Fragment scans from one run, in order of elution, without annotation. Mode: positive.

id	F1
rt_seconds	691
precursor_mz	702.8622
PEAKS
700.830:1046
700.329:3015
699.827:6533
699.321:3938
698.817:1069
670.288:911
567.159:1529
499.144:2812
432.127:1732
431.123:9999
363.102:4668
295.081:1305
227.062:5141
159.042:3217

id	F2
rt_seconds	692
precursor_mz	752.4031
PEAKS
750.884:1115
749.844:1794
712.722:2771
711.725:4389
710.729:6445
709.718:9999
709.079:1080
695.684:1341
549.417:975
363.108:1063
310.333:1272
303.307:958
227.061:2038
159.040:1080

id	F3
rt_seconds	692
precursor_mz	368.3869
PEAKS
357.244:4205
329.392:4659
308.708:4091
253.990:3978
253.302:4432
253.009:4545
249.920:5908
229.241:4772
184.981:9999
133.051:4886
131.844:4091
50.957:5681

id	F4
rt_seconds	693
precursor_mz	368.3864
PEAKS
366.320:7568
366.221:5000
364.421:5000
329.402:5000
292.835:5136
274.330:5673
266.871:6484
256.094:5405
252.997:9999
233.225:5405
214.215:4865
201.183:5405
184.978:5541
164.984:7162

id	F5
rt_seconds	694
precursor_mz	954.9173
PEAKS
951.011:495
865.220:431
822.199:449
768.338:485
683.817:449
635.209:485
499.555:441
496.808:881
495.806:4477
494.803:9999
431.119:684
347.076:441
227.060:1933
159.038:467

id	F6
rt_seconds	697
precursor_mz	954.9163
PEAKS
952.005:1145
632.843:893
523.844:838
499.559:1299
498.605:1075
497.591:824
496.814:1131
495.806:4414
494.804:9999
483.575:1578
431.118:1229
327.166:838
290.238:852
227.062:1634

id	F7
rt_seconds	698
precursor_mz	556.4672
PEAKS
554.864:4125
554.614:8250
554.143:3888
553.612:9999
535.011:4125
415.152:3808
409.158:3571
302.794:4444
260.323:4285
221.241:4602
217.028:3888
159.041:4760
133.053:3411
122.157:4046

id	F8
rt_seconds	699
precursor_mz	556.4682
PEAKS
554.863:3110
554.620:9283
554.155:4113
553.642:9091
553.606:9999
526.586:2775
421.089:3349
413.389:3253
399.363:2918
353.067:4258
295.088:2918
283.137:3730
227.062:4113
94.110:2727

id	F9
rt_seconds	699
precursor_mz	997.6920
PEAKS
797.186:3146
700.795:3641
685.792:4379
676.466:3641
671.807:8142
604.406:3641
522.845:5121
483.579:4258
431.124:9999
363.102:5183
337.030:3271
228.067:4629
227.062:6971
159.042:3085

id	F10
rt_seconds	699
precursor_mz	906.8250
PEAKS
904.999:3818
904.051:5444
903.998:2988
903.550:6513
903.058:1919
888.989:1919
886.995:1974
885.988:1844
825.923:1550
771.226:2435
703.195:2121
567.157:2619
363.102:2251
227.060:9999

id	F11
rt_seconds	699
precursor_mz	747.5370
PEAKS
745.925:2290
745.866:2559
741.935:1582
712.722:1650
711.723:4344
710.728:5790
709.724:9999
566.604:1582
451.514:1750
366.385:1615
266.088:1650
227.064:5150
184.983:1650
156.147:1582

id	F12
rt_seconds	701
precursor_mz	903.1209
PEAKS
887.979:1804
886.980:3397
885.975:5029
839.244:1957
771.231:1631
547.529:1651
499.143:2131
483.576:1842
470.565:1594
469.545:1920
431.122:3262
363.106:3359
227.061:9999
159.040:1516

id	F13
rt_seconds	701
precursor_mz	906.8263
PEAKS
905.000:4887
904.073:3283
904.003:6376
903.561:4174
886.978:3510
885.981:4077
853.915:1925
826.932:2346
825.932:3154
771.226:2702
635.179:3349
575.538:1586
363.099:3884
227.060:9999

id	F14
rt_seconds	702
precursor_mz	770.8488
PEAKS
768.946:1316
768.863:1294
703.216:1842
635.182:1492
569.164:1600
567.159:2258
500.147:1492
499.139:4057
431.120:6445
363.099:2785
288.231:1250
227.062:9999
226.189:1448
159.039:1798

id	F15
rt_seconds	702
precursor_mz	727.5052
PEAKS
725.948:5193
725.851:9312
710.024:5291
699.329:7938
686.774:8527
685.768:9999
612.705:5389
389.045:7054
363.108:5880
263.255:6469
196.209:5000
159.040:4509
136.178:4803
119.150:5683

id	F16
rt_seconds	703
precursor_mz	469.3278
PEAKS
467.766:9999
467.546:4502
466.759:8854
466.540:2620
461.963:1587
427.480:1624
424.505:1439
388.956:1476
367.808:1550
332.126:1918
269.094:1550
266.087:2213
239.234:1550
201.052:1660

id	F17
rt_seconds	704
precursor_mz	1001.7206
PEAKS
1000.189:6393
999.182:8366
998.177:9999
975.280:2448
839.251:3300
771.222:2313
703.821:2382
686.790:2382
685.792:2686
635.186:2278
591.422:2176
575.423:2143
522.846:3026
227.059:7006

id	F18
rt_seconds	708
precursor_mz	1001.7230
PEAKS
1000.187:9999
999.183:5951
998.173:9402
703.804:3807
689.816:2460
686.810:2619
672.807:2856
551.748:2500
532.728:2856
523.855:3610
522.851:5039
431.123:2579
321.392:2896
227.062:5000

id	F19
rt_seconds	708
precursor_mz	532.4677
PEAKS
530.783:5948
530.627:2974
530.137:2771
517.730:4932
504.347:2838
493.733:2771
431.903:2974
306.808:3310
298.807:2838
294.951:3175
269.097:4259
228.063:2974
227.059:9999
159.046:4322

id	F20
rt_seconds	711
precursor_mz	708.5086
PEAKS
706.816:2484
705.822:2873
664.778:7631
663.777:9609
608.674:2124
607.684:7602
551.593:9248
497.500:2215
496.510:6256
495.507:9999
441.424:1676
439.420:3561
295.088:2274
227.055:3292

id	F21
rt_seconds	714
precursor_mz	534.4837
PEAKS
532.810:3103
532.727:9999
532.617:5892
531.715:2526
529.587:2526
526.673:2369
520.824:2210
518.731:2474
516.715:2210
483.471:2316
471.017:2578
436.195:2316
227.060:5997
209.201:2683

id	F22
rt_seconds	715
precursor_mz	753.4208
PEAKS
750.867:1242
749.898:1049
712.725:2676
711.722:4882
710.735:2484
709.724:3918
695.682:1221
689.785:1070
686.774:6103
685.763:9999
481.146:1070
390.807:1028
227.057:2783
171.066:1157

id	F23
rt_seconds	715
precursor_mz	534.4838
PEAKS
532.810:3543
532.727:9999
532.619:5210
532.261:2048
531.643:2293
517.733:2571
497.594:1910
488.030:1876
381.979:1910
305.331:1771
282.143:2084
232.077:2362
227.060:5244
159.042:1979

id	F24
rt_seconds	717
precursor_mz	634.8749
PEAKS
632.767:1366
631.841:1075
511.817:892
499.651:1020
499.139:1676
498.605:911
454.916:1276
431.122:5756
371.335:820
364.095:984
363.100:2715
227.059:9999
194.184:947
159.044:3462

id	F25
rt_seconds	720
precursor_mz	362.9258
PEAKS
361.418:530
361.337:498
360.412:922
318.276:540
266.270:466
263.781:635
229.063:911
228.063:1324
227.063:9999
201.051:487
161.095:487
160.041:572
159.041:7670
130.128:477

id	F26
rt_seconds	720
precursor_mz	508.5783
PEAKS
504.432:6574
490.769:6164
470.347:5339
466.719:7533
465.757:7122
316.950:6574
257.294:8492
257.220:6298
243.045:6984
227.061:9999
207.211:8215
172.195:6436
171.061:6708
159.048:5615

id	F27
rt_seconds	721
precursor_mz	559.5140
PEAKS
557.742:9552
557.694:9999
516.756:4730
499.521:5000
490.696:4017
425.156:4017
353.064:7588
329.010:6871
304.219:4017
291.206:5446
266.114:5354
227.062:9637
219.031:6964
217.029:5801

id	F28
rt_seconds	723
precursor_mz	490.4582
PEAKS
488.722:9999
488.673:5759
488.568:9301
488.500:3608
487.758:3988
450.368:3355
425.920:3733
369.114:3923
352.437:3418
351.193:3229
263.247:3229
219.030:4492
217.026:4492
149.094:3164

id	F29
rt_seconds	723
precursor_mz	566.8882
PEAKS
566.894:1478
563.858:1576
522.813:1478
500.193:1031
438.413:992
431.123:5253
363.100:9047
295.079:1225
293.104:1265
228.065:973
227.063:9999
160.049:992
159.041:4299
56.964:973

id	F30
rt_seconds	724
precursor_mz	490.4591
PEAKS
488.560:7981
353.065:4553
227.059:9999
217.028:9774

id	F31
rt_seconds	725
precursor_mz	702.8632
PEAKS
700.864:1583
699.318:1222
658.425:1062
567.243:1202
567.162:2746
551.597:1383
499.141:2385
491.702:1323
431.122:9721
363.100:4970
347.306:1062
295.090:1002
227.062:9999
159.042:4289

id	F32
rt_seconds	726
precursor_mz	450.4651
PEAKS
450.465:4841
447.656:5473
434.651:7787
433.655:4526
413.426:4421
408.068:4736
313.324:4421
261.146:8632
260.150:5156
259.149:9999
247.246:5790
244.060:6313
227.060:7787
159.037:5893

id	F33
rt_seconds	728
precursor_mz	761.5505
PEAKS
759.945:9999
759.823:3711
757.899:5225
694.105:3484
661.278:3559
588.880:3484
525.075:4620
484.588:3257
461.214:3332
369.378:3182
351.899:3711
227.065:8027
201.051:3104
159.041:3938

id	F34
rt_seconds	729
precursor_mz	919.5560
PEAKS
678.621:1581
677.622:5903
659.604:2635
645.574:1464
593.550:1511
592.546:6909
591.545:9999
561.510:1241
559.504:2190
532.491:2002
531.492:4965
503.488:1546
363.103:2132
227.063:3114

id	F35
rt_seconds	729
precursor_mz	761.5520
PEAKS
759.402:4770
758.934:4462
758.886:5537
758.744:4770
728.357:4153
727.844:3615
652.187:3691
509.546:4384
431.127:3845
420.098:3691
363.109:6308
286.247:3845
227.060:9999
164.999:4231

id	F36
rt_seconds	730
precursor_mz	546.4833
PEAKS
544.800:9999
544.714:5257
543.833:4456
543.647:5624
504.070:3797
502.714:4601
463.127:3942
448.107:3358
414.483:3869
348.101:3650
227.061:9491
184.983:4307
180.153:3505
177.207:4089

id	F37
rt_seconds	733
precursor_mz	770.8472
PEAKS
703.210:1023
635.184:3110
569.654:846
567.163:7338
499.143:6166
433.128:900
432.127:955
431.124:8388
363.100:3247
343.241:818
301.157:982
228.063:1023
227.061:9999
159.039:2319

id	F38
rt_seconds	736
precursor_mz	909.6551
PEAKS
908.077:1781
771.221:1393
704.194:1033
703.211:1362
635.174:1931
567.165:973
495.801:1033
494.803:1272
431.122:2844
363.101:3293
295.086:1512
227.060:9999
197.177:898
159.041:1377

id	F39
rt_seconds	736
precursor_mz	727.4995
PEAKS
706.489:388
687.776:1005
686.768:3059
686.646:333
685.764:9999
511.624:354
363.096:492
353.065:367
315.318:367
277.309:333
277.276:367
237.181:333
227.064:784
184.196:340

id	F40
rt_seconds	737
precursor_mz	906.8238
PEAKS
904.998:3637
903.998:4899
886.994:1279
885.964:2309
826.940:2225
771.223:1927
703.195:2176
635.187:1146
567.165:1661
560.511:1179
499.135:1445
363.101:2856
295.077:1644
227.061:9999

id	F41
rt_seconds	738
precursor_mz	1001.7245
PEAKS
1000.178:3503
998.179:4212
877.985:3350
760.561:6291
703.811:4465
703.197:3298
689.839:2791
567.163:3298
525.084:3604
511.625:3350
457.059:3906
431.126:4163
363.102:5632
227.059:9999

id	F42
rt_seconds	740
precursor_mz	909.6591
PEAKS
737.866:1923
709.848:1718
703.198:2188
695.811:2148
635.180:3620
507.607:1983
499.150:1882
494.809:2291
445.421:2332
363.110:3190
301.268:1657
285.266:3230
227.061:9999
159.039:1942

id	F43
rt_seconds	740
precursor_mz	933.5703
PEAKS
901.985:5196
848.978:6117
847.986:5656
846.969:9999
837.907:3487
787.952:4671
693.203:3816
661.143:4210
635.170:3487
592.608:3683
533.552:4210
504.490:4803
479.469:4409
227.059:6117

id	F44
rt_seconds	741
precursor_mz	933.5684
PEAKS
901.986:2153
883.955:1758
874.971:1633
873.964:2030
848.978:3416
847.979:5743
846.971:9999
845.960:2278
787.952:1585
624.582:1758
503.480:1585
479.476:2550
372.130:1461
227.061:4333

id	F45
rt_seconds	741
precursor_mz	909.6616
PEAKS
839.241:1904
703.198:2893
667.761:2893
635.185:2693
595.703:1520
567.162:1648
551.656:1538
523.607:1831
373.363:1556
363.108:2160
329.313:1501
227.060:9999
213.179:1941
159.044:1446

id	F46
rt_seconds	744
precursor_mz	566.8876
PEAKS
566.892:968
564.876:1484
563.802:1053
563.625:989
531.095:1053
431.121:4409
430.989:1268
364.109:1011
363.101:9267
357.316:946
295.080:2064
227.061:9999
159.041:5956
158.095:968

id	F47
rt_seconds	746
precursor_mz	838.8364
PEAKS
771.225:1191
703.201:1673
635.179:3383
567.160:2065
499.145:1559
479.850:748
431.119:4067
364.104:1064
363.105:2053
295.078:849
228.063:875
227.062:9999
159.042:887
128.124:672

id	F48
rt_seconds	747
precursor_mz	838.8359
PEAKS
772.233:762
771.226:1825
703.202:4624
637.203:929
635.187:3527
569.165:829
568.183:963
567.163:7074
499.145:1321
431.121:5888
363.103:1623
295.077:940
227.062:9999
159.042:2138

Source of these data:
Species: Cyanobacteria
Instrument: maXis
Preparation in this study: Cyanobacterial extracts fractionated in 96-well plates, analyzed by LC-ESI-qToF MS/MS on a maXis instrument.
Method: LC-ESI-qToF MS/MS, maXis
Study: Cyanobacteria
